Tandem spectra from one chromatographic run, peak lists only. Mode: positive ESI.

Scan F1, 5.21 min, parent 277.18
m/e,Int.
55.055,7.78
67.055,15.10
69.070,9.33
79.055,17.64
81.070,26.90
83.086,7.91
91.054,6.38
93.070,32.64
95.086,16.32
105.070,8.92
107.086,23.46
109.065,8.20
109.101,9.14
111.044,10.57
119.086,10.43
121.101,22.66
133.101,11.51
135.117,21.67
137.060,100.00
147.117,10.52
149.132,10.50
161.132,5.99

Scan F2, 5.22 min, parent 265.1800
m/e,Int.
67.055,12.73
69.071,8.92
81.070,24.30
91.055,13.82
93.070,10.06
95.086,24.83
105.070,29.35
107.086,10.21
109.101,14.00
119.086,25.10
123.116,9.08
131.085,15.32
145.101,21.59
147.117,21.18
161.132,46.00
177.091,11.71
187.148,76.27
189.127,9.15
205.159,17.18
215.143,12.24
221.154,100.00
265.177,12.50

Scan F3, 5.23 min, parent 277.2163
m/e,Int.
55.055,15.77
67.055,36.60
69.071,18.43
79.055,46.68
81.070,49.76
83.086,17.30
91.055,13.50
93.070,100.00
95.086,41.85
105.070,15.91
107.086,62.06
109.101,18.12
119.086,16.02
121.101,70.95
131.086,8.39
133.101,20.69
135.117,73.58
137.060,41.46
147.117,15.66
149.132,29.37
161.132,10.83
277.216,26.20

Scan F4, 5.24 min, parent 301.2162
m/e,Int.
69.070,24.34
93.070,25.93
95.086,22.69
105.070,19.17
107.086,47.24
109.101,29.54
119.086,20.01
121.101,88.23
123.081,19.54
131.086,32.69
133.101,26.46
135.117,70.61
137.096,25.49
145.101,33.91
149.096,100.00
151.112,37.55
161.096,27.32
163.112,87.21
185.133,24.85
199.148,29.79
283.205,22.73
301.216,43.46

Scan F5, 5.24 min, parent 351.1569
m/e,Int.
55.055,18.29
67.055,57.28
69.070,24.66
79.055,31.10
81.070,100.00
83.086,17.36
91.055,18.41
93.070,62.01
95.086,68.02
105.070,16.60
107.086,38.55
109.101,33.86
119.086,26.93
121.102,63.48
123.117,9.16
133.102,29.69
135.117,52.73
147.117,26.83
149.132,15.65
187.073,93.12
189.005,16.56
351.156,26.81

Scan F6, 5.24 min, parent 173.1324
m/e,Int.
81.070,7.40
91.055,1.79
93.070,9.88
105.070,29.76
117.070,5.63
119.086,3.55
131.086,52.78
132.088,2.35
144.094,1.85
145.101,16.97
158.109,4.14
173.132,100.00

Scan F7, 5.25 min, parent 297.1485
m/e,Int.
69.070,4.41
81.070,5.87
121.065,6.43
151.075,9.70
159.080,9.78
233.096,6.01
234.104,42.99
235.076,4.83
235.111,18.70
238.099,6.99
239.106,5.00
241.086,13.17
250.099,31.32
251.106,11.50
255.100,6.04
256.109,37.82
265.122,92.58
266.129,55.71
267.135,7.62
269.117,10.16
282.125,7.71
297.148,100.00

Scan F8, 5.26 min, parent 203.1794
m/e,Int.
65.041,2.86
67.055,5.56
69.070,8.10
81.070,25.61
83.086,3.59
91.055,5.61
93.070,14.11
95.086,53.12
105.070,31.84
107.086,32.50
109.101,45.61
119.086,56.54
121.101,20.58
123.117,8.40
133.101,35.96
135.117,3.39
147.117,56.40
148.120,3.16
161.096,4.75
161.132,24.57
175.148,21.57
203.179,100.00

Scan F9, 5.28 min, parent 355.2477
m/e,Int.
67.055,76.37
69.070,44.17
79.055,27.03
81.070,100.00
93.070,60.69
95.086,73.58
97.101,22.96
107.086,42.70
109.101,54.25
119.086,31.91
121.101,62.99
123.080,23.78
123.117,22.00
133.101,25.02
135.117,35.84
137.096,72.31
139.112,71.88
147.117,21.84
149.133,25.56
157.122,27.76
181.122,24.34
277.216,32.35

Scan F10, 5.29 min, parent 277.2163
m/e,Int.
55.055,14.92
64.096,9.72
67.055,27.73
69.070,20.19
79.055,58.69
81.070,37.67
83.086,11.24
91.055,12.52
93.070,100.00
95.086,32.35
105.070,10.93
107.086,66.55
109.101,14.59
119.086,11.40
121.101,75.44
131.086,5.99
133.101,14.16
135.117,64.50
147.117,11.60
149.132,27.71
163.148,6.60
277.216,12.21

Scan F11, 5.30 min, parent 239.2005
m/e,Int.
69.070,21.19
81.070,27.37
83.086,9.84
93.070,22.42
95.086,55.91
105.070,23.68
107.086,33.96
109.101,40.58
111.080,13.05
119.086,20.41
121.101,20.73
123.117,34.13
125.096,9.89
133.101,26.22
135.117,16.14
147.117,50.34
151.112,11.04
161.132,14.43
163.148,33.50
203.179,40.62
221.190,21.04
239.200,100.00

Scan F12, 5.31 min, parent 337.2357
m/e,Int.
65.062,20.79
67.055,38.67
69.070,16.17
79.055,13.72
81.070,46.12
91.055,7.39
93.070,23.65
95.086,26.90
105.070,7.66
107.086,16.65
109.101,14.84
119.086,13.13
121.101,16.33
123.117,19.03
133.101,18.21
135.117,16.63
139.112,6.64
149.132,6.70
209.115,16.49
277.216,8.19
281.116,17.49
337.235,100.00

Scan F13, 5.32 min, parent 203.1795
m/e,Int.
67.055,6.56
69.070,9.58
81.070,30.03
84.960,11.52
91.055,9.10
93.070,13.17
95.086,58.79
105.070,45.58
107.086,31.88
109.101,43.14
119.086,54.10
121.101,23.27
123.117,9.20
133.101,42.70
135.117,3.93
145.101,7.09
146.105,6.61
147.117,80.42
161.132,24.23
175.148,16.50
180.984,3.93
203.180,100.00

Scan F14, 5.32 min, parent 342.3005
m/e,Int.
55.055,4.41
60.045,100.00
67.055,9.20
69.070,6.57
70.066,3.14
72.045,3.57
79.055,5.24
81.070,11.40
83.086,6.32
86.060,4.81
88.076,71.63
93.070,4.50
95.086,12.79
97.101,4.10
107.086,5.84
109.102,4.89
121.101,6.79
133.101,3.38
250.253,3.45
262.253,4.25
280.264,16.09
298.274,7.35

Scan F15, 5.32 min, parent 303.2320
m/e,Int.
95.086,71.39
105.070,18.31
107.086,19.04
109.101,25.34
119.085,20.72
121.065,100.00
121.101,22.19
123.117,17.71
133.101,20.23
135.117,14.82
145.101,21.59
147.080,21.15
147.117,17.05
173.096,17.08
173.132,27.49
187.148,80.81
189.127,17.46
189.163,47.71
229.159,36.23
267.211,25.76
285.221,25.44
303.231,30.10

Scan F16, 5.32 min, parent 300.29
m/e,Int.
57.071,15.78
58.066,37.74
69.070,3.95
71.086,11.35
81.070,3.94
85.102,6.44
93.070,5.40
95.086,6.32
104.071,62.30
107.086,6.90
109.102,5.83
119.086,4.05
121.101,11.64
133.101,3.58
135.117,6.02
145.101,4.82
149.096,10.60
163.111,6.88
171.116,3.89
199.148,3.97
282.278,3.50
300.289,100.00

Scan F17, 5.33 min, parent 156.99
m/e,Int.
74.938,31.32
92.948,10.46
97.008,5.33
106.992,12.27
115.964,100.00
125.003,15.94
133.975,19.43

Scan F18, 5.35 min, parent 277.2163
m/e,Int.
55.055,10.89
67.055,27.69
69.070,15.95
79.055,56.25
81.070,34.30
83.086,10.93
91.055,11.69
93.070,100.00
95.086,30.05
97.101,6.30
105.070,12.28
107.086,66.11
109.101,15.78
119.086,11.81
121.101,61.67
133.101,14.62
135.117,63.92
147.117,10.41
149.132,25.71
161.132,6.76
163.148,6.73
277.216,10.08

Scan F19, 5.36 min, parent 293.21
m/e,Int.
55.055,11.32
67.055,17.99
69.071,10.60
71.086,16.20
79.055,11.51
81.070,22.90
91.055,9.48
93.070,15.31
95.050,40.58
95.086,19.93
99.081,8.74
107.086,13.27
109.101,13.09
119.086,11.83
121.101,8.75
133.101,9.74
149.096,12.96
151.112,100.00
163.112,13.02
177.127,13.11
275.200,9.74
293.211,79.30

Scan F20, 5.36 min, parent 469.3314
m/e,Int.
95.086,60.11
107.086,52.20
109.101,50.73
119.086,64.01
121.101,52.98
123.117,42.85
133.101,43.41
147.117,44.34
159.117,43.26
161.132,72.95
163.148,44.48
173.132,37.55
175.148,49.39
177.128,52.54
187.148,49.24
189.164,64.65
191.143,61.96
203.143,100.00
205.158,33.84
249.149,71.24
405.315,50.93
423.326,54.69

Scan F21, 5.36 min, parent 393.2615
m/e,Int.
81.070,4.55
112.039,12.96
115.037,100.00
149.023,13.38
150.026,8.51
319.210,9.59
333.204,28.47
393.259,25.39

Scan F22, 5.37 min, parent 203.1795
m/e,Int.
55.055,2.23
67.055,5.54
69.070,5.19
81.070,18.60
91.055,4.29
93.070,18.79
95.086,52.78
96.089,2.92
105.070,21.31
107.086,33.54
109.101,40.11
119.086,22.56
121.101,19.79
123.117,9.22
133.101,19.84
135.117,2.15
143.086,4.67
147.117,39.77
148.120,2.96
161.132,19.56
175.148,11.35
203.179,100.00

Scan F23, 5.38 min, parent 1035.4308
m/e,Int.
117.070,3.03
238.123,26.46
260.104,13.45
292.094,100.00
293.098,6.36
529.210,3.94

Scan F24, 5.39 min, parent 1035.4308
m/e,Int.
117.070,3.74
238.123,27.34
239.126,4.91
260.105,13.54
292.094,100.00
293.098,20.28
529.211,3.53

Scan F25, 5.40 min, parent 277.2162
m/e,Int.
55.055,17.38
67.055,29.52
69.070,18.66
79.055,56.93
81.070,41.87
83.086,12.36
91.055,11.08
93.070,100.00
95.086,37.04
105.070,11.58
107.086,70.46
109.102,16.30
119.086,15.32
121.101,63.38
123.117,6.41
133.101,17.38
135.117,61.82
147.117,12.49
149.132,26.61
161.132,7.90
163.148,7.45
277.217,15.27

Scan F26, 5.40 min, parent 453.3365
m/e,Int.
81.070,45.92
95.086,100.00
107.086,72.17
109.101,62.50
119.086,86.18
121.101,82.23
123.117,35.18
133.101,52.78
135.117,56.84
145.101,50.29
147.117,38.28
159.117,53.52
161.133,40.62
163.148,36.35
173.133,41.36
175.148,83.11
187.148,61.96
189.164,93.65
199.148,36.01
201.163,85.25
213.164,36.94
407.330,48.71

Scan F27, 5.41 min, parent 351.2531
m/e,Int.
55.055,6.45
67.055,12.20
69.071,11.64
71.086,13.84
81.070,23.28
83.086,9.53
93.070,13.32
95.086,25.15
97.065,6.83
107.086,9.97
109.101,12.30
121.101,8.02
135.117,7.28
147.117,6.28
235.169,9.11
249.185,24.95
252.047,15.17
305.247,100.00
306.250,9.01
315.231,7.34
333.242,89.26
334.246,7.54

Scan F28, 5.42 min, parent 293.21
m/e,Int.
55.055,9.97
67.055,11.84
69.070,9.31
79.055,8.32
81.070,16.76
83.086,9.84
91.054,8.03
93.070,11.36
95.049,22.67
95.086,13.70
105.070,9.14
107.086,15.56
109.101,11.80
119.086,30.86
121.101,9.21
133.101,10.91
137.096,9.12
149.096,10.35
151.112,20.02
163.112,13.01
275.200,8.14
293.211,100.00

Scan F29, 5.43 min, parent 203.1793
m/e,Int.
67.055,6.37
69.070,8.17
81.070,27.17
91.055,6.78
93.070,18.69
95.086,58.59
105.070,32.37
107.086,40.80
109.101,44.92
119.086,37.01
121.101,24.55
123.117,8.99
133.101,31.30
143.085,25.76
145.101,4.45
147.117,52.15
157.101,11.75
159.117,7.04
161.132,21.81
175.148,11.40
185.132,12.94
203.179,100.00

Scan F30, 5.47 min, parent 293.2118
m/e,Int.
57.071,49.88
67.055,78.08
69.071,45.63
81.071,100.00
83.086,39.14
93.070,67.58
95.050,51.66
95.086,93.95
105.070,37.89
107.086,65.19
109.102,68.21
111.045,96.24
119.086,45.19
121.102,56.01
131.086,37.89
133.101,53.91
135.117,63.96
137.096,67.97
149.096,58.59
151.112,39.04
275.201,44.92
293.211,85.45

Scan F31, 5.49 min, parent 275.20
m/e,Int.
55.055,23.49
67.055,33.11
69.071,32.89
79.055,26.68
81.070,59.52
83.086,22.83
91.055,40.14
93.070,44.73
95.086,46.85
105.070,76.07
107.050,19.24
107.086,33.11
119.086,86.33
121.101,30.03
131.085,31.30
133.101,91.36
145.101,42.36
147.117,63.18
149.096,24.10
159.117,27.47
257.190,20.81
275.201,100.00

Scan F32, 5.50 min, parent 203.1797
m/e,Int.
63.910,12.54
67.055,6.30
69.070,11.38
81.070,21.85
84.960,8.47
91.054,7.56
93.070,14.34
95.086,57.76
105.070,37.28
107.086,30.25
109.101,45.39
119.086,32.45
121.101,23.35
123.117,9.51
133.101,40.70
143.086,6.68
147.117,67.29
161.132,24.58
171.093,8.68
175.148,10.73
180.098,12.46
203.179,100.00

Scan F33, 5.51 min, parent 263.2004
m/e,Int.
67.055,13.57
69.070,9.65
71.086,100.00
79.055,13.10
81.070,23.45
83.086,8.95
91.055,10.99
93.070,26.27
95.086,18.70
99.081,63.04
105.070,12.27
107.086,20.42
109.102,10.68
119.086,10.30
121.101,22.22
133.101,12.22
135.117,16.43
147.117,14.48
151.111,14.60
165.127,23.32
167.106,8.86
263.201,15.34

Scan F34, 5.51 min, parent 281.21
m/e,Int.
55.055,11.88
67.055,56.74
68.058,18.55
69.070,18.70
71.086,100.00
81.070,70.41
82.074,23.95
83.086,17.25
91.055,14.37
93.070,17.07
95.086,63.48
96.089,28.20
99.081,45.12
107.049,15.39
107.085,15.26
109.101,24.73
119.086,11.43
121.101,12.83
147.117,10.65
151.112,14.04
165.127,14.82
197.132,31.37

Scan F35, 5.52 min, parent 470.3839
m/e,Int.
60.045,100.00
67.055,6.63
69.070,8.62
74.061,8.70
81.070,14.47
83.086,6.82
93.070,5.70
95.086,14.06
97.102,4.95
105.070,4.88
107.086,7.48
109.101,10.63
119.086,9.78
121.101,8.78
133.101,6.41
135.117,5.54
175.148,4.66
189.164,6.23
198.149,22.39
216.159,49.39
280.263,18.49
298.274,12.29

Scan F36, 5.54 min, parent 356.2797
m/e,Int.
55.055,5.10
56.050,3.55
60.045,100.00
63.981,4.87
63.985,7.46
67.055,7.98
69.070,8.42
72.045,3.56
81.070,13.95
83.086,6.37
93.070,5.50
95.086,13.35
97.102,4.62
100.076,4.03
102.092,51.07
107.086,5.59
109.101,7.76
121.101,4.39
135.117,4.16
250.252,3.74
280.263,16.09
298.274,6.32

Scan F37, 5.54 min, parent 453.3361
m/e,Int.
69.070,47.00
81.070,52.83
93.070,27.49
95.086,72.95
105.070,23.79
107.086,39.70
109.101,52.10
119.086,33.11
121.101,51.81
133.101,35.55
135.117,31.30
145.101,25.10
147.117,31.25
159.117,26.29
161.132,23.24
173.132,26.73
175.148,32.25
187.147,32.30
189.164,29.32
201.164,25.39
301.179,100.00
407.331,23.62

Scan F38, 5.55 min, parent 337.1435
m/e,Int.
107.049,11.98
173.059,2.96
175.075,1.82
199.075,2.54
201.054,4.64
201.091,2.65
215.071,2.63
215.106,11.29
225.091,2.79
230.094,3.58
231.101,4.96
243.101,18.35
253.086,2.40
267.102,3.60
267.137,2.01
283.096,23.21
295.096,9.74
295.133,15.50
309.111,2.57
319.133,4.28
322.119,2.31
337.143,100.00

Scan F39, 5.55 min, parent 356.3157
m/e,Int.
55.055,3.71
56.050,3.85
57.071,3.15
60.045,100.00
67.055,7.42
69.070,7.22
72.045,3.78
81.070,11.50
83.086,5.18
93.070,4.73
95.086,12.94
97.102,4.06
102.092,49.93
107.086,4.06
109.101,7.46
121.102,4.63
123.117,3.19
135.117,3.80
250.253,3.49
262.254,3.73
280.263,16.13
298.274,7.53

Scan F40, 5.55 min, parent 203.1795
m/e,Int.
55.055,6.29
63.976,8.15
67.055,7.39
69.070,11.85
81.070,30.27
83.086,4.79
84.960,6.24
91.055,7.92
93.070,14.23
95.086,63.28
105.070,36.79
107.086,35.94
109.101,46.31
119.086,42.92
121.101,25.00
123.117,11.91
133.101,43.75
135.117,5.37
147.117,77.44
161.132,28.39
175.148,13.26
203.179,100.00

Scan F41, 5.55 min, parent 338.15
m/e,Int.
107.049,43.88
173.060,8.17
199.075,8.19
201.055,15.91
201.091,8.79
215.072,8.99
215.106,33.46
225.091,9.42
230.094,11.69
231.101,17.76
243.102,51.17
244.105,12.72
253.086,8.03
267.101,13.14
283.096,66.61
284.100,16.67
295.097,26.57
295.133,44.00
296.136,13.85
309.112,8.08
319.133,13.14
338.147,100.00

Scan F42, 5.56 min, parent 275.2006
m/e,Int.
55.055,40.97
67.055,44.58
69.070,33.30
79.055,32.18
81.070,53.17
83.086,40.77
91.055,53.76
93.070,49.07
95.086,43.90
105.070,81.25
107.086,47.46
109.101,29.57
119.086,90.87
121.101,32.86
131.085,30.69
133.101,87.16
145.101,38.87
147.117,79.30
149.096,50.44
159.117,36.72
229.195,23.24
275.200,100.00

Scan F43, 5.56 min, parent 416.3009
m/e,Int.
67.055,19.24
69.034,19.35
69.070,20.56
72.045,22.17
74.061,12.61
79.055,11.00
81.070,26.93
83.086,16.16
84.045,13.65
86.061,11.85
93.070,15.67
95.086,24.71
97.102,11.55
98.060,21.24
99.044,35.03
107.086,12.40
109.101,15.81
114.055,33.57
121.101,17.31
132.065,14.62
144.066,19.31
381.287,100.00

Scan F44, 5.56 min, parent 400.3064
m/e,Int.
63.922,19.60
67.055,10.60
69.070,8.01
70.066,9.27
81.070,17.00
84.045,11.88
95.086,16.16
96.045,8.07
98.060,100.00
100.076,10.72
107.086,8.48
109.101,10.85
112.076,9.69
114.055,10.10
116.071,11.04
121.101,8.49
128.071,32.15
146.081,19.25
334.274,20.45
352.285,16.05
364.284,13.18
382.294,36.08

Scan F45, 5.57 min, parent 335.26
m/e,Int.
55.055,6.65
57.034,10.79
67.055,64.16
69.070,12.13
79.055,6.79
81.070,100.00
83.086,7.26
93.070,11.58
95.086,99.17
97.065,6.05
107.086,13.06
109.101,50.93
121.101,14.33
123.117,28.54
135.117,10.00
137.133,13.33
141.055,9.33
145.101,5.89
147.117,6.84
155.106,6.74
189.005,8.56
321.114,8.70

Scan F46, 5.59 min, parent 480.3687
m/e,Int.
56.050,8.36
60.045,3.81
67.055,3.32
74.061,5.60
81.070,5.18
86.060,12.26
95.086,5.32
99.044,5.58
100.076,5.70
107.086,3.27
112.076,3.92
127.075,30.66
153.091,4.36
182.117,17.36
194.118,4.62
196.133,4.03
208.133,8.51
224.128,14.89
226.144,100.00
227.147,7.35
462.359,4.72
480.369,67.92

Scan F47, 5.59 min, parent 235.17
m/e,Int.
57.071,31.15
69.071,3.13
81.070,2.55
93.070,3.59
95.086,4.99
105.070,2.33
107.086,3.69
109.102,2.28
119.086,3.59
121.102,3.13
123.045,2.48
133.102,4.43
135.117,2.05
147.117,2.89
153.091,1.90
161.133,2.50
175.148,1.96
179.107,40.43
180.110,1.82
189.164,7.06
217.158,2.57
235.170,100.00

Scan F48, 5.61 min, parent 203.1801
m/e,Int.
67.055,4.89
69.071,9.28
79.055,4.33
81.070,22.69
83.086,3.95
84.960,5.79
91.055,7.39
93.071,14.14
95.086,54.54
105.070,31.86
107.086,27.42
109.102,38.31
119.086,29.47
121.101,25.49
123.117,8.23
133.101,42.33
135.117,4.75
147.117,80.27
148.120,5.90
161.133,26.59
175.148,9.95
203.180,100.00

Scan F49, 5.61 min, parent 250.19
m/e,Int.
57.071,35.06
137.060,16.36
193.123,100.00
194.126,24.38
250.189,17.58

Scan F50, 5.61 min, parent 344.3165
m/e,Int.
56.050,4.61
57.071,4.61
60.045,100.00
67.055,3.49
69.071,5.80
79.055,3.16
81.071,5.87
83.086,5.51
88.076,59.62
95.086,8.09
97.102,4.64
109.102,5.30
121.101,3.02
252.269,4.80
264.268,5.92
270.279,9.18
282.279,29.20
300.290,11.96

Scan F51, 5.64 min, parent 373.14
m/e,Int.
191.036,10.37
205.052,5.94
217.016,5.53
219.068,9.09
229.052,12.48
231.068,13.77
232.075,4.68
240.032,10.71
245.046,4.58
245.084,18.90
247.062,13.99
247.099,100.00
248.103,6.04
249.078,11.26
257.059,6.17
259.074,14.87
260.095,5.44
263.094,13.20
265.110,12.03
286.110,5.06
288.126,13.09
350.126,15.14

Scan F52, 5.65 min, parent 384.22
m/e,Int.
81.070,3.57
83.011,4.98
95.086,4.38
98.061,4.22
323.198,100.00
324.202,50.87
384.223,77.22

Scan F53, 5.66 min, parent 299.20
m/e,Int.
64.071,3.28
64.075,5.87
69.071,5.05
81.070,13.12
99.081,8.06
121.101,3.56
147.080,100.00
148.084,5.36
159.080,3.92
161.096,10.13
173.096,5.35
187.112,10.41
199.112,20.24
200.116,4.78
201.128,55.91
202.132,4.50
211.113,4.56
215.143,4.95
225.128,6.38
241.159,7.58
281.189,4.46
299.201,24.84

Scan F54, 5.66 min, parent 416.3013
m/e,Int.
55.055,11.60
67.055,16.83
69.034,16.30
69.071,17.61
72.045,19.49
74.061,12.35
81.070,22.49
83.086,14.27
84.045,11.51
86.061,9.89
93.070,11.34
95.086,20.58
98.060,19.96
99.044,34.01
107.086,9.74
114.055,28.91
121.101,14.04
132.066,13.18
135.117,10.40
144.066,20.95
381.288,100.00
382.291,11.26

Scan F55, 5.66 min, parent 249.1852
m/e,Int.
57.071,31.32
137.060,14.07
193.123,100.00
194.126,5.90
249.185,56.84

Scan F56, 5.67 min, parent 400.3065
m/e,Int.
60.045,14.69
67.055,9.02
69.071,9.36
70.066,10.90
81.070,10.49
84.045,9.81
86.061,7.24
95.086,12.59
96.045,6.85
98.061,100.00
100.076,12.74
112.076,12.02
114.055,8.25
116.071,12.70
128.071,31.59
146.081,29.22
172.097,8.73
304.264,6.92
334.274,21.13
352.285,13.61
364.285,13.28
382.296,35.89

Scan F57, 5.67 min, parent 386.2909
m/e,Int.
58.066,15.19
86.061,50.34
88.040,4.24
102.055,7.42
104.071,3.67
130.050,4.45
132.066,100.00

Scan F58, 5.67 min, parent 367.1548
m/e,Int.
137.060,25.39
173.060,9.68
173.096,3.70
177.055,10.61
189.054,4.20
197.097,4.13
199.076,3.37
201.055,14.15
201.091,7.40
215.071,3.48
215.107,73.73
216.110,4.35
225.091,11.90
228.078,8.06
243.102,91.02
244.105,5.95
313.107,16.86
325.107,6.32
325.143,28.91
349.144,3.42
352.131,3.95
367.154,100.00

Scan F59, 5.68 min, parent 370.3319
m/e,Int.
56.050,5.42
57.071,4.32
60.045,79.20
67.055,9.57
68.050,4.96
69.070,7.92
74.061,91.89
81.070,13.00
83.086,6.54
86.061,4.40
93.070,5.95
95.086,12.45
102.055,4.37
109.102,6.40
116.071,100.00
116.107,31.84
121.101,4.45
262.253,5.94
280.263,13.44
292.263,5.31
298.274,5.21
348.125,7.33

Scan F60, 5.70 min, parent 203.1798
m/e,Int.
55.055,3.32
67.055,6.27
69.071,10.49
79.055,2.95
81.071,32.54
83.086,3.70
91.055,5.55
93.071,14.87
95.086,60.69
105.070,33.20
107.086,31.79
109.102,39.72
119.086,30.57
121.102,27.15
123.117,8.80
133.101,37.18
135.117,6.86
147.117,71.58
148.120,4.67
161.133,22.90
175.149,12.50
203.180,100.00

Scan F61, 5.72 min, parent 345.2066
m/e,Int.
60.045,6.02
69.071,13.60
81.070,6.88
83.086,9.26
95.086,4.75
107.086,8.84
147.081,6.20
163.112,5.62
167.106,5.18
177.127,6.99
187.075,17.10
215.144,11.60
217.159,6.40
219.101,6.08
229.123,50.00
243.138,5.35
257.154,88.77
257.190,21.67
258.157,5.00
299.201,100.00
300.203,7.79
345.206,37.35

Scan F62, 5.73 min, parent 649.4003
m/e,Int.
147.044,73.73
167.037,16.02
169.016,19.38
174.990,31.98
179.037,20.34
183.032,26.29
185.011,37.67
189.006,76.86
193.052,19.57
197.011,15.41
203.022,26.73
207.067,16.20
215.022,31.67
223.027,28.05
225.043,17.24
237.042,25.24
239.058,19.30
251.059,21.68
279.089,16.66
333.154,29.76
334.155,37.84
335.152,100.00

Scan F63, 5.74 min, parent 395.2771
m/e,Int.
81.070,4.25
93.070,3.00
95.086,3.95
98.097,100.00
99.100,3.17
107.086,3.30
182.154,15.60
311.117,50.68
312.119,4.12
395.278,9.80

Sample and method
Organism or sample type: Euphorbiaceae
MS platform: Q-Exactive Plus
Preparation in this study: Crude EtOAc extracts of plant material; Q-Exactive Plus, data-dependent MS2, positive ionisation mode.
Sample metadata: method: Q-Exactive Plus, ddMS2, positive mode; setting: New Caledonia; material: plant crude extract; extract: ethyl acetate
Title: New Caledonian Euphorbiaceae part1
